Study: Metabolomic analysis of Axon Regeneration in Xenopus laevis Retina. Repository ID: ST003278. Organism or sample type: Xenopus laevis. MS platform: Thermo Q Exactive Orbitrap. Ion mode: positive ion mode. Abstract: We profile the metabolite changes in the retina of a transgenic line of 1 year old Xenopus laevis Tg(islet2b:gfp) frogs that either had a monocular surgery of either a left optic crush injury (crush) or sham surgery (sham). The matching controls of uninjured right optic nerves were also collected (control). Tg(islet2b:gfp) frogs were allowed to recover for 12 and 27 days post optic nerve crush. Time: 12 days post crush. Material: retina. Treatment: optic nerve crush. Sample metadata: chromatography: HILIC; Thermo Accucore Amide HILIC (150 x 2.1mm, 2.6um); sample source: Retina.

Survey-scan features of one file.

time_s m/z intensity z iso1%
16 321.131 5.3e5 - -
16 82.053 5.2e5 - -
16 153.139 5.0e5 - -
16 90.977 5.0e5 - -
16 291.216 4.9e5 - -
16 118.087 4.9e5 - -
16 233.079 4.7e5 - -
16 239.149 4.5e5 - -
16 173.079 4.4e5 - -
16 242.284 4.4e5 - -
16 309.227 3.8e5 - -
16 334.338 3.7e5 - -
16 104.993 3.6e5 - -
16 155.154 3.6e5 - -
16 330.315 3.6e5 - -
16 97.040 3.5e5 - -
16 174.185 3.5e5 - -
16 271.152 3.4e5 - -
16 129.139 3.3e5 - -
16 158.154 3.2e5 - -
16 160.133 3.1e5 - -
16 347.314 3.1e5 - -
16 509.287 3.1e5 - -
16 254.284 3.1e5 - -
16 312.362 3.0e5 - -
16 265.085 2.9e5 - -
16 255.157 2.7e5 - -
16 121.975 2.6e5 - -
16 342.337 2.6e5 - -
16 391.193 2.5e5 - -
16 228.232 2.4e5 - -
16 280.300 2.3e5 - -
16 372.096 2.2e5 - -
16 203.175 2.2e5 - -
16 425.287 2.2e5 - -
16 148.097 2.2e5 - -
16 117.103 2.1e5 - -
16 329.193 2.0e5 - -
16 407.050 2.0e5 - -
16 388.090 2.0e5 - -
16 132.003 2.0e5 - -
16 108.058 1.9e5 - -
16 321.292 1.6e5 - -
16 499.222 1.6e5 - -
16 441.177 1.6e5 - -
16 317.049 1.6e5 - -
16 355.282 1.5e5 - -
16 743.453 1.4e5 - -
16 465.261 1.4e5 - -
16 339.120 1.4e5 - -
16 403.082 1.3e5 - -
16 265.095 1.2e5 - -
16 224.185 1.2e5 - -
16 130.086 1.2e5 - -
16 106.087 1.1e5 - -
16 705.135 1.0e5 - -
16 206.102 9.8e4 - -
16 254.159 9.3e4 - -
17 87.093 1.2e6 1 8
17 138.066 1.9e5 - -
17 124.083 1.1e5 - -
22 444.331 1.5e6 1 25
22 365.157 1.4e6 1 19
22 664.463 1.4e6 1 36
22 212.149 1.4e6 - -
22 268.212 1.3e6 1 13
22 301.075 1.3e6 - -
22 476.306 1.3e6 1 26
22 387.087 1.2e6 1 31
22 336.274 1.2e6 - -
22 270.279 1.2e6 - -
22 409.183 1.2e6 - -
22 321.131 1.2e6 - -
22 147.121 1.2e6 - -
22 527.274 1.2e6 1 25
22 326.253 1.1e6 - -
22 277.078 1.1e6 - -
22 597.340 1.1e6 1 35
22 146.980 1.1e6 - -
22 557.179 1.1e6 1 35
22 537.339 1.1e6 - -
22 348.326 1.1e6 - -
22 437.235 1.1e6 - -
22 587.275 1.1e6 1 27
22 478.293 1.1e6 1 26
22 242.284 1.1e6 - -
22 116.107 1.1e6 - -
22 495.090 1.1e6 1 26
22 631.301 1.1e6 1 30
22 296.295 1.1e6 1 27
22 453.209 1.0e6 - -
22 195.123 1.0e6 - -
22 277.105 1.0e6 - -
22 553.313 1.0e6 1 35
22 350.166 1.0e6 1 32
22 368.425 9.7e5 - -
22 338.261 9.6e5 - -
22 472.363 9.6e5 - -
22 104.105 9.4e5 - -
22 314.305 9.3e5 1 24
